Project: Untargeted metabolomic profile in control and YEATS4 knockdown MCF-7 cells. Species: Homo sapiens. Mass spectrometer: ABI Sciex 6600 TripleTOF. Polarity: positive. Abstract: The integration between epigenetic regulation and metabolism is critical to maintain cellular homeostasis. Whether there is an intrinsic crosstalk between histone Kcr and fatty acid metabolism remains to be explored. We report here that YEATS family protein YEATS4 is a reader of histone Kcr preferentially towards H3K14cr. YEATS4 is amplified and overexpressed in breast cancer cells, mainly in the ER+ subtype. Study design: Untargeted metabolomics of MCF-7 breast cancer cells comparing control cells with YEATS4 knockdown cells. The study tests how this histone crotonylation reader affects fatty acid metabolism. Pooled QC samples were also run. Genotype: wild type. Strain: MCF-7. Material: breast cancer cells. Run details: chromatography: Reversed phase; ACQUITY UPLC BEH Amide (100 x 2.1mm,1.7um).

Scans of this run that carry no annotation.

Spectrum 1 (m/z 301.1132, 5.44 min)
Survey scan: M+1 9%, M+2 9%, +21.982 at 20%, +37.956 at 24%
56.973 5
79.072 5
90.058 5
101.993 5
114.071 5
119.001 5
126.037 16
128.007 5
132.081 11
136.053 100
141.098 5
144.042 5
152.030 67
154.064 16
155.133 5
170.039 87
180.037 5
194.042 11
198.035 5
207.089 5
222.057 5
265.074 11

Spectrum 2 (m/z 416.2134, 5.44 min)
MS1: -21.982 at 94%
71.089 2
132.079 2
136.051 29
154.064 100
170.037 9
197.140 3
223.125 10
250.001 6
267.119 3
285.018 3
285.146 2
306.033 3

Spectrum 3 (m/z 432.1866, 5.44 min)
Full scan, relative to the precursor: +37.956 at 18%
152.028 8
154.066 9
170.037 100
265.083 9
283.094 6

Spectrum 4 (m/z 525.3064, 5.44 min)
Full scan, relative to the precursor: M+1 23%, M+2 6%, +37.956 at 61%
132.081 100
170.037 5
263.156 31

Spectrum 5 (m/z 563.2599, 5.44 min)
132.079 10
152.031 2
170.039 100
239.099 2
263.156 4
265.088 5
283.092 22
301.104 23
378.145 12
396.159 9
414.169 8
432.176 3

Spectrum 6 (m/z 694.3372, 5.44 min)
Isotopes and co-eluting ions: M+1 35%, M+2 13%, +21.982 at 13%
170.037 100
263.151 3
265.081 3
283.097 6
301.114 100
378.153 3
396.156 7
414.166 13
432.191 46
446.281 3
563.267 4
564.255 4
601.233 3

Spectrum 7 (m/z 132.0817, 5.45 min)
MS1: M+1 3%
43.031 43
44.052 100
90.058 11

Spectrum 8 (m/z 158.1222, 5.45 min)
42.037 3
43.031 16
44.051 75
56.050 3
56.967 3
58.055 7
68.053 3
69.045 5
70.066 4
72.056 9
73.030 4
74.063 5
84.083 48
85.089 11
86.102 3
87.080 7
90.057 100
96.998 3
98.098 7
116.073 18
132.082 5
158.123 40

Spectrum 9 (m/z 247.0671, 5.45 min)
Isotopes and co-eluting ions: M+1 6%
57.034 3
80.976 3
98.988 100

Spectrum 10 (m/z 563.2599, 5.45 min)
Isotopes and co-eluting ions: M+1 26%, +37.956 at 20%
80.976 2
98.988 24
170.037 100
265.083 3
283.094 22
301.109 30
378.142 10
396.153 10
414.172 9
432.176 5

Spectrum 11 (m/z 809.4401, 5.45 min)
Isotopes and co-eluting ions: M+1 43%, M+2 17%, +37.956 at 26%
132.076 3
146.833 3
154.060 5
170.039 17
263.169 3
265.077 3
283.087 5
285.136 31
301.109 9
396.162 3
414.172 7
416.208 100
432.179 3
528.502 3
547.164 18
547.295 15
601.133 3
678.255 3
679.240 3

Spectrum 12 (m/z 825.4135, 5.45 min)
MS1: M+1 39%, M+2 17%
170.035 9
301.111 26
432.188 100
563.257 21

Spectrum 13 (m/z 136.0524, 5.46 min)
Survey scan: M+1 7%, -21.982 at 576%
43.033 8
45.057 17
46.023 17
55.022 8
61.937 8
65.041 25
66.067 8
67.042 8
68.033 8
69.974 17
72.082 8
73.018 8
77.044 8
79.056 8
82.040 8
91.057 47
92.027 33
93.060 25
94.040 17
107.054 17
109.014 54
119.038 100

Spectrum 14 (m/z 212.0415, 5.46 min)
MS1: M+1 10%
43.950 6
45.040 6
52.040 6
53.063 6
54.034 6
54.984 6
56.975 6
58.963 13
60.987 6
67.017 6
71.953 6
79.876 6
80.038 6
83.059 6
84.021 6
84.919 6
89.062 13
98.978 100
119.060 13
152.012 36
177.109 13
185.065 13

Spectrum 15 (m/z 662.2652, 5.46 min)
132.085 67
154.065 33
160.994 33
170.038 33
171.972 33
180.011 33
180.161 33
189.802 33
212.838 67
220.986 67
262.285 33
265.296 33
270.841 33
285.136 67
368.435 33
382.109 100
400.124 100
412.663 67
439.051 67
493.126 67
513.190 67
531.193 67

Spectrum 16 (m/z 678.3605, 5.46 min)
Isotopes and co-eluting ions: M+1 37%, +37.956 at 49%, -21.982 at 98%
132.077 3
136.058 3
154.065 23
170.037 5
285.138 100
324.043 3
416.093 5
416.219 18
547.160 7

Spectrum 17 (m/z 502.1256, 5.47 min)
123.058 16
132.079 10
140.020 34
142.036 11
151.056 24
155.030 66
170.033 8
174.011 8
183.027 38
198.015 7
209.057 11
212.053 17
215.058 8
243.055 38
245.066 25
258.065 100
296.058 18
323.078 10
324.056 34
364.974 8
399.098 27
427.095 8

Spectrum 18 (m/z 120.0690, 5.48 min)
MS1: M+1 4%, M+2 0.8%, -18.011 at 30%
56.052 100
57.035 13
74.062 18

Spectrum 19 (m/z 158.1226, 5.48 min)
44.050 2
56.052 100
57.033 14
58.066 28
70.067 2
71.050 3
74.062 24
84.082 15
85.091 2
116.072 5
158.123 27

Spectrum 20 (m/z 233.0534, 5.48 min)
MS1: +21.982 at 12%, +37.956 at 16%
56.967 9
67.983 7
69.995 9
71.955 5
72.961 30
84.083 26
85.027 5
113.988 100
126.098 4
128.061 4
132.003 4
160.087 4
189.021 5

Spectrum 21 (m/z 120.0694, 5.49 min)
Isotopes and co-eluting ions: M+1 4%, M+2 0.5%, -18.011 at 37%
56.052 100
57.035 14
74.062 18

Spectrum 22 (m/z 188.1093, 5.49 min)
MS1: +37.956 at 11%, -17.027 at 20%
42.035 3
56.050 20
57.035 3
60.046 3
74.062 4
84.047 100
85.029 5
101.075 3
130.054 12

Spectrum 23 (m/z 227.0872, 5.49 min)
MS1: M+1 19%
42.911 3
46.010 3
56.052 3
59.060 3
72.959 3
81.049 3
83.066 3
84.046 100
85.028 5
87.048 3
89.057 3
93.048 5
97.080 3
99.058 3
101.071 5
102.057 5
109.078 5
110.072 40
124.096 5
128.112 3
130.055 11
171.079 5

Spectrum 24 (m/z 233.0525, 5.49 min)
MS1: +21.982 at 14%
56.965 12
67.982 12
69.996 17
71.956 6
72.962 38
74.064 6
85.031 6
91.055 6
110.073 6
113.985 100
128.069 6
131.997 6
144.106 12
146.825 5
152.856 5
153.005 6
155.990 5
157.125 6
171.090 6
174.061 6
175.224 6
189.025 6

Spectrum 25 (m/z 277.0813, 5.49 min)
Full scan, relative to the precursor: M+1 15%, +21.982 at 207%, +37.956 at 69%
56.966 6
69.998 2
72.962 6
74.063 2
84.082 4
85.983 2
86.979 2
98.974 2
100.077 2
109.992 2
112.088 2
113.102 2
113.988 100
120.873 2
127.023 2
132.005 4
153.002 4
157.042 2
164.966 4
189.023 36
191.990 4
207.041 4

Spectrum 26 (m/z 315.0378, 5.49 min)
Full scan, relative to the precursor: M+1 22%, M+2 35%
70.066 27
72.953 7
86.100 7
98.974 7
113.984 20
126.988 7
127.090 13
149.847 7
155.081 7
169.069 7
169.956 100
175.998 7
184.084 27
187.965 7
189.034 7
193.051 7
208.970 13
212.086 7
226.991 20
246.238 7
253.086 7
255.082 7

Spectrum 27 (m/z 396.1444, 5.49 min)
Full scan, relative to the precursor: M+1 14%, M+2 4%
113.988 9
189.025 100
207.037 8
233.055 11

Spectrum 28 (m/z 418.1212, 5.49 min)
40.953 2
98.988 2
109.938 2
113.988 2
137.140 2
153.982 14
189.021 24
192.997 2
207.033 7
211.005 93
211.947 2
212.244 2
216.112 2
219.862 2
229.016 2
233.064 4
252.094 2
255.037 100
273.043 2
286.027 7
299.062 27
305.188 2

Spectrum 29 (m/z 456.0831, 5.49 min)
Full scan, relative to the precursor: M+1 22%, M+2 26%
90.042 7
121.079 7
121.996 7
155.076 7
164.040 7
180.016 27
182.093 13
185.092 7
211.009 20
213.129 7
216.092 13
226.981 13
235.963 13
248.965 44
255.035 27
266.979 27
271.025 13
292.997 100
324.006 20
337.010 70
368.025 20
412.055 33

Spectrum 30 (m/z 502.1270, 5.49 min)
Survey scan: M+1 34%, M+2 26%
41.961 25
140.015 50
142.031 25
151.052 75
155.035 100
164.040 25
170.026 25
174.009 25
179.092 25
183.040 25
183.964 25
192.016 50
198.013 25
201.996 25
240.056 50
243.053 100
245.062 50
258.065 75
292.988 75
296.048 75
324.059 75
399.107 50

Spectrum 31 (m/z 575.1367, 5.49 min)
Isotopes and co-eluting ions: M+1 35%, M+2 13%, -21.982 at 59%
164.040 6
180.013 6
233.807 6
243.051 6
256.307 6
258.058 12
260.198 6
270.158 12
276.302 6
307.113 6
322.013 6
323.983 12
366.886 6
368.012 33
372.181 6
374.190 6
407.251 12
412.047 85
456.078 100
487.072 12
531.113 24
575.133 43

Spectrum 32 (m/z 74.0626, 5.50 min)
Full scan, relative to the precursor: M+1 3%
40.009 6
41.033 7
42.037 26
43.020 20
44.053 13
44.522 7
45.036 20
46.070 7
47.955 6
52.008 7
54.000 7
54.489 6
54.783 6
56.053 100
56.860 7
57.036 69
57.564 7
58.027 13
59.043 20
64.495 7
67.237 7
74.060 13

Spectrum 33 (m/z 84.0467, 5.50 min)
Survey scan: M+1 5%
41.038 18
42.034 100
43.019 18
46.074 5
50.061 5
51.933 5
53.012 5
54.035 5
56.052 24
57.035 6
63.047 5
64.072 5
66.980 5
68.051 5
73.894 5
74.080 5
76.881 5
81.909 5
84.047 24

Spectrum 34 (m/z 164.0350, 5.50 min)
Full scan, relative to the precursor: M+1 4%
62.982 100
120.006 4

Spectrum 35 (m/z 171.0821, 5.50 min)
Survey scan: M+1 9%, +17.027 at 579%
40.926 6
41.041 7
42.041 6
43.017 7
43.953 6
50.920 6
51.060 6
55.021 7
55.942 6
56.049 7
56.944 6
59.051 7
62.981 44
72.050 7
83.070 7
84.045 100
96.072 14
97.087 7
110.078 7
120.003 7
125.092 14
153.080 7

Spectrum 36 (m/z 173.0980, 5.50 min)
70.067 100

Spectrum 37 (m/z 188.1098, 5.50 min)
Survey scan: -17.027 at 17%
42.034 4
56.051 3
59.061 2
60.046 2
83.063 3
84.047 100
85.033 3
101.072 2
130.055 11

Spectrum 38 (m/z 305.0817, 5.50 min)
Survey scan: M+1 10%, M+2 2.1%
62.983 6
120.006 33
164.036 100

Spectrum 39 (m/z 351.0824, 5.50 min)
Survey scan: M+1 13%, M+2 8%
62.983 4
120.003 32
164.036 100
174.018 4
188.015 4
203.964 4
214.064 4
217.976 4
232.072 7
251.125 4
280.139 4
315.170 4
333.182 4
351.086 4

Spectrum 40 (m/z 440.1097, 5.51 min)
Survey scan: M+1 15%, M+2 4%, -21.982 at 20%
120.006 9
143.834 5
146.925 5
159.180 5
164.034 29
175.974 5
180.098 9
211.005 14
217.074 5
225.985 5
232.271 5
232.989 53
251.007 23
255.040 18
277.020 100
295.031 9
299.062 9
308.023 32
321.053 61
352.058 34
396.087 33
440.116 9

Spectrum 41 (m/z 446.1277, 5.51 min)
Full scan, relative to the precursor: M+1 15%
120.005 4
164.034 100
305.083 19

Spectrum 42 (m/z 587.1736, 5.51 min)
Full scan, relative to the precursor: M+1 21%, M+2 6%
164.034 39
305.075 32
402.100 2
446.127 100
587.174 5

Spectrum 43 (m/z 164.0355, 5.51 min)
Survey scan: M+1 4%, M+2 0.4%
62.983 100

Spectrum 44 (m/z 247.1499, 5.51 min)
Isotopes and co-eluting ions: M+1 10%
60.057 9
62.984 46
70.066 100
71.051 10
72.081 9
74.025 11
90.058 18
98.063 6
112.092 6
113.077 6
115.088 28
116.079 32
120.009 11
121.004 6
130.103 14
142.090 18
144.113 7
158.102 7
164.036 6
165.037 18
175.125 33
188.100 39

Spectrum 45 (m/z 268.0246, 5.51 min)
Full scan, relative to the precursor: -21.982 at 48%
59.049 3
60.064 3
62.982 3
70.072 3
70.935 3
73.032 5
84.966 3
86.980 3
112.963 5
113.999 3
115.085 3
116.078 5
117.989 10
118.997 17
120.005 3
123.069 3
130.100 5
136.066 8
141.990 100
160.006 8
188.098 5
223.984 5

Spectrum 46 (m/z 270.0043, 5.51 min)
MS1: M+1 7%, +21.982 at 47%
104.996 3
128.956 100
141.988 5

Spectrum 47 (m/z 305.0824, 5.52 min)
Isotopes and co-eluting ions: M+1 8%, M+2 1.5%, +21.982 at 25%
62.982 6
120.006 39
164.034 100

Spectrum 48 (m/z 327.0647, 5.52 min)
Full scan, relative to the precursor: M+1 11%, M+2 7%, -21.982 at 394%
62.981 4
98.988 6
112.962 4
117.989 6
119.000 4
120.008 12
128.956 5
134.029 2
141.988 100
159.999 8
164.034 55
192.999 2
209.003 2
209.983 4
239.006 10
257.030 2

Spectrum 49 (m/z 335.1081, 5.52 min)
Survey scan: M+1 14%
47.940 1
112.965 1
128.958 2
136.110 1
141.990 4
144.932 2
145.161 1
149.030 1
155.037 1
159.995 1
164.027 1
170.912 1
174.976 1
185.054 1
189.025 2
203.060 15
214.148 1
231.024 2
239.017 2
245.066 2
317.104 5
335.111 100

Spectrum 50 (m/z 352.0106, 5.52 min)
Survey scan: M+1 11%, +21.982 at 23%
128.956 100
141.990 2

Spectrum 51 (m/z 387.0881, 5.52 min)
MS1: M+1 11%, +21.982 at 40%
62.981 2
120.006 14
128.956 6
164.034 100
305.088 2

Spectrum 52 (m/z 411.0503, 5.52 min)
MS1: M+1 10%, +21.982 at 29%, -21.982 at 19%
52.018 3
62.981 3
120.003 7
128.958 100
141.988 3
164.036 47
165.047 7
181.977 3
215.021 3
226.016 3
236.758 3
238.001 13
239.014 3
246.042 3
247.008 3
260.995 10
269.994 7
279.007 7
284.980 3
305.014 39
323.043 7
349.053 7

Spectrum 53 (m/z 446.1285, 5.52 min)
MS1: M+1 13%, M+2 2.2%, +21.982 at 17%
120.009 14
128.961 4
164.034 100
261.056 3
305.075 29
342.034 3

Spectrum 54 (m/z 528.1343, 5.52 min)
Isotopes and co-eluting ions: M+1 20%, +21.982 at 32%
91.962 3
120.005 6
122.115 3
128.956 10
164.036 100
169.111 3
171.057 3
175.855 3
178.951 3
305.078 73
327.059 10
336.020 6
340.899 10
341.896 10
365.205 6
380.069 6
387.096 19
402.098 6
408.117 6
424.078 6
446.124 55
446.867 6

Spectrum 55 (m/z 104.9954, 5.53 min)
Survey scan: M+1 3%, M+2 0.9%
41.917 86
45.033 100
46.040 100
51.025 86
53.923 86
55.020 86
55.952 86
59.072 86
60.086 100
61.079 100
66.056 86
68.085 86
72.917 86
76.013 86
77.999 86
82.037 86
84.994 86
92.071 86
95.076 86
95.952 86
99.889 86
102.961 86

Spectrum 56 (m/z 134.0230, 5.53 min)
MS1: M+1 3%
41.067 86
42.022 86
44.050 86
44.966 86
45.964 86
56.943 86
59.040 86
64.895 86
67.032 86
69.958 86
75.046 86
75.949 86
91.127 86
93.020 86
94.924 86
95.129 86
97.097 86
98.071 86
99.856 86
101.961 86
122.885 100
128.948 100

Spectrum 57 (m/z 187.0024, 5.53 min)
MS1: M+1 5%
46.987 4
84.970 2
104.995 100
118.998 4
125.898 2
162.820 2
181.129 2

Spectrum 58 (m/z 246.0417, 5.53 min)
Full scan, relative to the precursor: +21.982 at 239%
62.983 58
120.006 100
164.034 60

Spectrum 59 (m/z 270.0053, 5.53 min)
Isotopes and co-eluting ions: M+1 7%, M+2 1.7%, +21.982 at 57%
62.982 7
84.963 4
104.993 45
106.000 27
120.006 18
128.956 100
141.991 4
164.036 15

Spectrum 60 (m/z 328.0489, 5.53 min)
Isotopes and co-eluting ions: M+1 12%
62.984 10
120.006 37
164.036 100

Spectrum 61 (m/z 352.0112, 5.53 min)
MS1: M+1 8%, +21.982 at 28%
104.993 20
106.000 4
120.006 4
128.956 100
141.985 4
164.038 12
186.999 3
188.004 4

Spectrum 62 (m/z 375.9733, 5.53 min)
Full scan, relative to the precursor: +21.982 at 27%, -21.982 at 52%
104.995 4
106.000 2
128.958 100
129.961 11
134.029 2
223.965 2
234.943 2
246.964 2
264.958 2
278.943 2
287.955 13

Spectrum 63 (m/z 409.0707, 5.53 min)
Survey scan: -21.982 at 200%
62.985 5
63.956 5
121.157 5
125.021 5
128.960 24
134.023 100
141.990 15
155.055 5
164.030 10
165.805 5
184.101 5
185.090 5
186.020 5
186.999 5
210.103 5
223.992 10
239.006 32
244.936 10
245.057 19
257.016 15
283.049 10
321.013 10
